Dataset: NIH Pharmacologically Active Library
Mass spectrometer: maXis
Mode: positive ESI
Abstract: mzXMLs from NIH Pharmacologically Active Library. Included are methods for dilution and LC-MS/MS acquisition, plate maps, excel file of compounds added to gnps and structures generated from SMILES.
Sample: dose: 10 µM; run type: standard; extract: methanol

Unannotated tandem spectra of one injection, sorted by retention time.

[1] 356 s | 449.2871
127.036 758
130.999 777
145.955 944
166.095 758
171.067 574
193.134 777
208.957 610
238.876 925
278.015 999
311.176 740
320.931 870
339.182 703
349.219 777
356.855 703
377.184 666
386.197 592
401.184 592
403.175 592

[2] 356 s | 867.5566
129.994 158
135.004 188
351.275 135
352.081 145
352.152 330
433.942 148
436.791 145
443.832 135
480.909 155
537.394 999
538.403 424
540.392 259
556.815 135
597.544 158
682.981 155
701.355 138
706.049 148
829.987 141

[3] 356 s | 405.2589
61.953 243
106.068 175
114.088 203
133.032 180
133.064 230
133.121 149
144.985 243
150.081 166
155.069 203
188.141 239
226.744 162
238.888 194
245.133 166
288.895 216
293.149 162
296.954 203
398.156 153
405.260 999

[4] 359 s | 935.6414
84.927 93
141.084 82
146.980 217
148.984 84
203.047 91
210.121 88
216.886 100
299.770 84
321.146 504
329.119 93
398.799 86
419.183 343
420.187 91
421.231 999
421.319 90
422.235 252
478.981 88
775.182 95

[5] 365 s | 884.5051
133.979 182
338.171 195
366.827 191
369.189 186
373.194 173
395.238 169
412.848 182
413.815 204
483.890 186
488.036 169
527.455 204
530.806 178
537.222 173
537.398 999
539.388 231
624.702 173
739.722 173
868.339 173

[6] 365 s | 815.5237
113.055 383
135.002 495
202.047 363
264.199 515
296.731 383
305.170 474
320.161 464
330.174 353
410.836 414
478.986 404
486.705 424
537.388 767
538.393 999
539.395 495
567.299 343
607.554 373
701.940 393
812.534 393

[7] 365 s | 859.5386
136.103 191
159.066 177
290.904 215
312.853 243
341.176 238
344.237 182
395.772 243
456.794 191
464.925 191
498.864 187
517.890 215
537.391 500
538.127 205
540.373 201
573.365 219
594.686 201
683.001 219
859.535 999

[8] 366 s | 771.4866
149.859 762
155.069 948
202.010 762
213.095 694
246.097 711
287.162 897
324.180 745
359.197 660
387.301 677
466.931 779
484.201 796
537.386 779
538.414 999
544.541 728
652.687 677
707.271 711
727.426 762
747.244 644

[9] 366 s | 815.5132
135.002 236
158.955 212
215.087 222
253.907 178
260.878 246
301.142 178
305.022 208
369.221 193
409.168 183
456.883 193
477.993 198
494.862 174
517.773 178
537.394 999
538.396 348
539.385 203
561.828 236
596.275 193

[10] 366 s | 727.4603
112.050 131
156.951 114
188.064 119
199.097 131
214.920 184
220.010 137
247.206 122
271.155 131
287.135 114
317.003 114
461.725 149
462.739 131
463.261 128
538.421 128
641.341 239
642.371 151
725.473 134
727.459 999

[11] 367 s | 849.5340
246.922 34
260.293 35
302.198 38
333.210 45
334.143 38
335.123 61
336.143 49
336.859 33
423.098 32
461.417 39
498.980 41
537.395 999
537.476 38
538.392 266
538.950 39
539.396 156
807.996 57
808.996 33

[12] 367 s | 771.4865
184.095 88
184.171 78
243.118 90
255.076 131
321.809 88
340.324 82
375.212 113
476.094 88
512.393 98
532.151 82
537.388 88
538.384 117
661.300 92
664.672 94
685.375 205
715.191 113
769.177 92
771.490 999

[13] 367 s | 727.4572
143.830 58
146.189 61
156.080 63
169.086 59
199.090 58
316.217 58
331.166 63
375.205 63
455.086 52
464.119 57
472.790 52
515.963 58
537.375 52
537.431 75
542.032 57
641.351 64
717.647 52
727.462 999

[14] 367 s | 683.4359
147.085 99
259.161 90
263.185 97
281.968 95
328.849 119
331.164 106
349.181 93
370.102 90
373.163 97
373.294 101
376.315 90
391.224 106
486.921 97
496.573 93
597.323 137
631.651 99
680.476 121
683.432 999

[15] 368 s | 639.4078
128.041 186
144.971 166
156.072 163
199.085 183
205.188 136
222.993 153
228.155 153
236.182 163
243.168 159
244.131 136
248.931 136
297.061 149
312.297 146
331.185 143
366.168 159
537.393 139
599.970 146
639.412 999

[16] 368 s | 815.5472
301.143 44
537.394 999
538.398 327
539.394 111
540.387 25

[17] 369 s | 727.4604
69.039 56
98.047 68
142.941 59
209.943 60
228.122 60
229.079 84
236.932 65
246.094 76
259.247 60
260.113 77
278.892 60
419.206 68
430.169 59
538.405 59
590.510 75
677.126 63
719.263 65
727.455 999

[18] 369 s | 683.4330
91.097 45
111.039 43
127.038 52
170.092 38
171.063 43
200.097 37
215.091 44
218.075 35
226.160 39
235.061 39
353.130 47
381.060 39
513.096 36
585.361 37
597.328 39
598.333 71
680.505 40
683.433 999

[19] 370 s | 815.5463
301.139 79
537.393 999
538.394 457
539.391 164
540.398 35

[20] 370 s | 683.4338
184.106 43
199.099 45
215.086 44
233.018 43
243.121 42
260.107 38
271.903 41
301.150 49
311.085 48
379.278 46
407.222 39
435.216 39
468.860 40
500.310 38
537.378 53
597.333 46
640.626 39
683.433 999

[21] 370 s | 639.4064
51.924 36
139.068 38
156.075 38
167.004 34
171.065 49
186.083 32
215.101 32
317.131 37
377.076 33
436.009 36
443.220 33
507.557 34
513.294 40
553.295 98
599.365 38
599.438 36
610.713 33
639.407 999

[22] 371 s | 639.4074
111.038 81
124.099 46
171.064 54
188.070 38
199.089 89
215.087 69
217.053 41
222.805 42
246.112 49
287.144 38
365.182 39
375.207 59
397.183 44
476.554 46
513.266 66
553.303 46
554.277 49
639.407 999

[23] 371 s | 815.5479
136.033 23
243.158 28
301.129 55
352.271 25
369.226 26
464.281 23
482.840 23
537.172 26
537.394 999
537.503 30
538.173 41
538.396 350
539.328 26
539.394 160
540.395 30
541.416 27
541.480 32
753.536 23

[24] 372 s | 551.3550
87.861 64
130.030 77
133.975 80
135.111 67
142.062 70
156.082 106
202.851 64
211.095 71
215.095 70
218.077 67
227.176 83
273.043 70
418.208 70
493.287 68
509.419 71
527.880 65
549.186 71
551.352 999

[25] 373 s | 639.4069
111.038 129
156.080 115
170.926 166
200.029 125
218.910 156
230.896 129
234.101 119
272.086 132
362.055 149
376.203 125
399.149 139
403.183 132
420.249 146
513.267 156
552.329 122
563.192 125
635.925 125
639.409 999

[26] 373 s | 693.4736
97.095 182
132.956 208
201.115 190
219.178 156
220.938 216
222.939 169
257.121 151
288.922 190
301.136 208
340.096 147
343.894 234
390.276 160
441.316 173
476.315 212
537.391 190
565.954 186
631.691 156
693.475 999

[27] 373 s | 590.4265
121.058 745
139.077 963
202.891 963
213.109 654
221.015 926
228.967 963
234.985 654
247.201 618
261.051 509
286.131 999
291.227 581
333.801 563
363.150 636
365.387 726
369.198 527
385.173 726
513.858 690
551.820 636

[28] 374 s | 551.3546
83.027 50
99.906 58
111.040 69
121.088 53
127.040 65
142.056 48
170.094 51
199.092 72
202.965 49
247.294 49
259.110 103
271.155 46
287.141 100
298.352 46
303.132 70
465.240 79
473.400 48
551.352 999

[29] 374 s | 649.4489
127.074 60
131.081 61
164.924 56
234.997 106
242.870 53
279.873 57
383.063 53
405.212 56
417.256 60
425.266 66
426.199 61
440.233 66
469.351 59
475.030 54
481.284 53
531.559 54
537.392 210
649.449 999

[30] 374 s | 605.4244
133.087 44
216.988 41
288.293 50
290.955 56
301.136 65
305.163 39
358.221 48
370.208 39
454.054 53
460.998 50
468.317 52
509.527 42
537.390 87
538.396 61
585.500 57
601.955 44
602.385 41
605.421 999

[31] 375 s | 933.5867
202.973 104
220.941 106
220.994 129
282.205 109
285.101 134
306.838 101
307.144 106
341.268 126
419.179 463
420.182 114
422.189 111
464.822 121
537.394 999
538.402 594
539.448 139
541.572 99
580.310 101
886.077 101

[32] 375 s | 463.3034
94.093 100
155.069 129
157.081 94
174.042 102
185.104 96
186.091 111
190.961 106
215.098 119
221.050 96
270.143 106
278.905 96
338.856 108
350.164 100
377.196 242
385.181 98
386.178 108
402.832 102
463.299 999

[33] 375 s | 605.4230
165.086 69
204.061 63
204.983 60
220.172 60
286.811 79
301.150 76
311.162 95
315.192 229
316.200 61
344.891 61
437.223 61
467.112 57
482.280 60
487.184 60
501.396 80
538.414 83
599.857 66
605.420 999

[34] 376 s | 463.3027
111.038 83
125.056 96
126.928 71
127.040 76
156.075 87
161.115 81
172.073 71
176.091 74
199.096 89
218.066 74
243.117 101
255.149 73
315.806 76
335.024 74
337.155 99
353.090 87
377.183 125
463.299 999

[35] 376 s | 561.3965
98.033 43
121.082 45
133.082 38
134.095 47
185.050 51
243.108 40
251.929 40
325.791 40
343.916 39
347.183 38
375.238 45
394.395 42
397.223 46
425.779 37
479.910 43
510.840 37
559.599 37
561.396 999

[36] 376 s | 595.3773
118.980 412
126.991 486
156.080 586
161.942 376
199.906 449
216.991 376
240.873 376
243.149 412
283.273 440
301.145 999
301.174 440
302.145 632
315.181 403
315.216 449
341.113 449
465.195 394
471.397 422
509.280 376

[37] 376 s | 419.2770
116.106 144
123.121 103
126.116 103
128.914 122
135.120 133
174.094 122
228.850 152
233.982 125
263.075 100
293.132 144
295.201 114
308.957 117
313.209 130
322.159 109
378.162 225
395.440 125
398.668 125
419.275 999

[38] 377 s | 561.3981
121.066 66
133.080 63
171.030 64
234.997 55
245.136 55
258.847 55
267.165 80
315.184 58
316.748 66
355.867 60
389.242 60
393.203 87
447.298 56
451.483 70
459.294 68
543.255 63
544.605 59
561.398 999

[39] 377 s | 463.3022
107.141 118
129.985 115
131.006 140
147.020 137
147.892 97
159.040 118
188.073 124
189.048 121
192.040 142
212.111 150
241.819 118
243.118 110
358.211 118
377.207 99
378.189 132
385.294 105
461.387 118
463.301 999

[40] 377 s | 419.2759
144.088 119
146.104 162
149.032 156
178.008 142
186.121 128
216.991 116
259.170 125
271.876 153
277.153 116
289.108 122
290.260 122
293.139 145
297.270 125
307.160 125
322.212 150
325.166 122
403.191 125
419.276 999

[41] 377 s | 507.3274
183.113 164
199.082 140
207.051 147
215.084 143
225.045 126
267.992 122
270.870 175
289.169 161
296.817 154
304.141 143
317.992 147
318.031 143
378.205 122
381.184 150
393.037 157
414.212 147
475.299 196
507.322 999

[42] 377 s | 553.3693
133.085 161
171.064 181
177.119 128
210.765 125
220.932 131
234.960 131
259.103 138
315.191 115
355.022 168
368.204 118
368.842 148
411.014 122
465.229 141
471.224 118
487.232 177
545.938 131
550.492 151
551.346 999

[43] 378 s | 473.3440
119.086 111
136.947 71
156.981 95
157.116 91
204.935 62
221.228 76
264.038 71
301.143 78
312.149 62
314.256 78
314.873 62
333.085 80
369.236 64
375.836 95
377.196 98
405.216 67
413.042 78
473.343 999

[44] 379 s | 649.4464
218.975 67
226.960 84
249.034 75
293.183 103
298.221 65
307.148 77
330.887 86
393.088 90
422.116 95
513.561 67
537.398 271
539.398 108
550.171 123
571.636 82
589.355 99
609.715 73
647.380 71
649.446 999

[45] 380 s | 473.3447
95.080 92
145.098 98
153.012 84
190.090 100
221.957 96
229.106 66
234.994 68
275.918 114
293.797 106
294.886 70
306.158 88
348.178 86
356.862 80
362.824 68
380.038 90
386.002 88
427.226 100
473.340 999

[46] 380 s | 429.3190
145.052 110
149.027 110
158.965 85
168.869 72
184.993 64
198.989 83
220.128 70
261.759 83
282.193 99
288.922 93
289.162 110
312.297 66
347.306 112
348.928 66
349.036 66
371.155 85
413.192 97
429.314 999

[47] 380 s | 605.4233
132.963 111
178.949 98
227.134 111
230.872 100
242.005 93
243.981 111
253.999 116
300.912 93
319.176 105
331.222 93
371.178 96
425.098 98
431.809 87
537.387 200
538.381 176
565.968 113
586.946 89
605.419 999

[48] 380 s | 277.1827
84.868 240
103.062 276
121.003 163
121.036 262
131.960 140
144.969 181
149.023 999
150.023 190
174.005 185
182.100 194
190.117 203
195.910 199
216.977 194
217.000 203
220.110 145
232.110 185
259.132 154
261.129 240

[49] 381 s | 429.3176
107.081 148
113.059 166
134.946 159
140.081 192
144.964 163
145.052 181
146.032 228
154.846 152
155.998 156
261.116 192
292.212 199
311.293 152
332.123 138
395.036 145
405.268 145
407.257 159
408.471 163
429.320 999

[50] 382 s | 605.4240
111.133 140
123.006 147
157.068 144
180.952 151
213.051 147
214.999 140
222.996 126
266.079 130
273.036 133
349.040 154
362.088 175
519.699 158
537.383 410
538.390 151
539.392 130
539.457 130
573.073 137
605.421 999

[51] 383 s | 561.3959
115.074 163
162.132 204
183.777 220
184.909 166
189.122 166
191.941 132
197.954 166
208.914 129
237.993 136
241.068 166
242.191 159
256.897 132
259.026 166
351.096 223
361.260 170
403.171 178
519.359 197
561.394 999

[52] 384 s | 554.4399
102.089 217
102.117 74
115.040 97
123.119 130
168.934 78
222.227 74
272.806 74
283.262 297
284.258 97
340.319 999
341.326 248
366.312 118
368.346 77
385.052 90
403.180 75
468.197 72
480.464 85
554.445 90

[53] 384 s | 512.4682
68.947 81
86.002 97
109.859 101
115.022 329
119.017 86
133.032 154
143.016 999
144.019 95
161.022 130
169.195 94
208.084 92
210.907 86
234.223 88
237.944 88
263.052 95
277.173 94
311.296 209
369.353 127

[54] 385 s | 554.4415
102.088 108
117.060 96
123.114 141
125.888 102
133.048 96
140.164 104
187.775 94
243.093 112
269.016 94
283.263 779
284.268 263
300.282 116
340.320 999
341.326 640
366.336 94
385.162 118
466.248 106
551.367 163

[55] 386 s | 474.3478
119.080 179
124.034 159
145.019 266
149.132 272
173.963 246
175.993 164
177.154 179
234.896 236
244.171 200
246.134 174
263.136 179
267.875 179
298.809 241
315.255 159
355.068 266
371.378 159
472.470 164
474.344 999

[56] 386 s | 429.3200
101.025 106
120.972 117
127.148 67
144.964 87
146.097 134
170.084 108
233.228 84
242.978 84
243.158 115
250.251 71
277.070 102
283.270 95
295.136 89
321.213 67
366.042 110
395.250 97
403.803 78
429.314 999

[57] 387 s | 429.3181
130.046 63
146.068 69
173.059 71
200.906 93
226.753 107
245.785 103
277.869 63
279.191 59
311.298 97
312.241 65
338.765 75
354.194 75
368.017 67
368.365 77
385.161 91
414.346 59
427.301 59
429.316 999

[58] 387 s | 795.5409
225.162 83
237.941 83
280.143 122
302.879 100
366.202 109
385.198 83
405.192 113
450.803 159
451.307 111
452.338 96
534.366 85
534.886 189
535.381 141
537.386 148
543.382 91
609.282 89
613.042 91
795.540 999

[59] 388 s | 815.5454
133.085 280
161.128 269
184.893 321
230.999 228
267.155 234
268.954 245
278.058 216
294.828 263
301.131 310
302.142 245
359.809 222
369.206 216
457.449 298
534.357 216
537.402 999
538.401 421
540.373 222
541.170 257

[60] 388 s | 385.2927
159.973 114
161.042 191
180.898 128
191.112 118
198.984 139
201.137 163
211.815 173
271.706 121
296.169 139
312.297 132
330.189 132
355.142 170
366.133 260
368.334 121
373.155 135
382.327 170
382.463 229
385.292 999

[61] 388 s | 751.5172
155.069 61
157.098 69
173.061 72
242.913 65
242.959 61
261.170 84
267.972 61
294.135 68
385.181 76
403.179 66
428.255 76
475.047 66
512.771 68
539.388 74
657.205 69
681.613 61
734.378 63
751.516 999

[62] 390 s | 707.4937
330.652 34
333.194 41
348.181 32
351.155 44
394.360 43
411.171 39
435.718 38
506.871 34
525.272 56
526.263 35
537.402 65
673.526 34
680.756 34
684.344 34
700.227 39
703.952 37
705.445 62
707.491 999

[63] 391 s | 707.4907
131.056 131
139.110 92
226.049 118
237.914 138
328.105 118
330.902 131
334.117 92
351.271 100
361.218 113
372.187 156
428.264 92
456.956 133
537.400 259
603.920 138
660.158 95
701.365 113
705.478 125
707.488 999

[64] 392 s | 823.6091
134.997 112
278.752 94
309.194 101
341.275 85
347.955 119
350.838 83
385.236 92
484.398 101
509.159 90
514.422 90
537.391 999
537.454 103
538.192 88
538.395 341
539.383 285
539.453 83
623.578 115
657.410 90

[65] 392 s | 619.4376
168.932 30
182.934 30
184.990 30
193.920 31
240.961 116
271.840 38
329.094 33
405.184 40
409.139 33
437.237 49
437.269 40
438.235 33
491.229 39
538.391 56
577.351 53
579.336 34
594.318 32
619.434 999

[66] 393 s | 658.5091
111.116 636
144.026 651
175.086 772
182.998 651
220.961 999
225.165 620
295.954 651
309.206 681
338.073 666
387.168 726
403.151 620
405.180 605
521.852 741
551.315 605
572.346 711
616.348 726
617.614 605
642.457 878

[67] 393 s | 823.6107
144.026 123
179.968 99
201.092 102
291.900 111
305.156 116
331.815 85
411.143 88
430.759 90
496.076 88
510.498 107
515.439 102
537.395 999
538.399 398
539.383 107
552.124 85
577.342 109
578.222 99
664.640 85

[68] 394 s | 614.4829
133.082 592
144.961 417
160.941 543
162.932 504
177.114 437
198.992 446
216.982 592
240.962 999
299.267 456
312.871 437
317.851 398
329.112 572
385.163 514
403.181 699
418.169 437
493.588 437
577.322 795
590.394 407

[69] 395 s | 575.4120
72.999 45
133.099 42
196.942 29
228.050 37
251.926 30
255.248 45
286.950 41
358.161 29
371.358 38
393.210 49
396.783 31
417.837 29
425.213 31
425.997 36
451.234 30
465.144 37
573.265 45
575.409 999

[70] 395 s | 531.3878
105.000 58
114.995 68
116.073 47
119.015 46
119.080 50
143.016 178
144.014 52
144.966 47
161.034 51
169.081 69
235.000 48
297.816 46
330.927 50
375.855 49
385.174 87
386.174 75
403.178 63
531.384 999

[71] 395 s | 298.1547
93.116 200
94.052 242
95.097 207
123.059 184
126.957 315
128.984 181
136.052 357
144.964 230
146.967 211
175.099 211
198.973 184
210.130 227
234.997 184
239.097 215
242.093 999
265.129 192
282.122 211
298.152 292

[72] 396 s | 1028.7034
246.108 81
247.115 46
270.935 43
288.157 347
289.153 56
303.175 65
406.237 288
407.241 171
408.246 50
483.085 45
513.299 42
514.222 38
514.291 999
515.295 356
516.296 97
537.390 40
537.426 59
538.395 66

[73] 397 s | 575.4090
109.097 149
168.941 165
197.938 129
202.152 155
207.083 165
208.101 171
240.953 129
241.960 142
242.956 126
255.159 123
261.946 204
309.199 155
385.185 120
409.138 246
416.439 136
455.842 126
475.390 175
575.409 999

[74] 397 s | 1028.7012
143.189 138
189.892 138
246.118 203
288.155 467
289.843 141
290.915 141
303.184 231
308.797 135
316.183 155
329.210 129
350.184 220
406.239 189
408.244 138
444.281 141
514.292 999
515.294 467
538.395 191
539.367 129
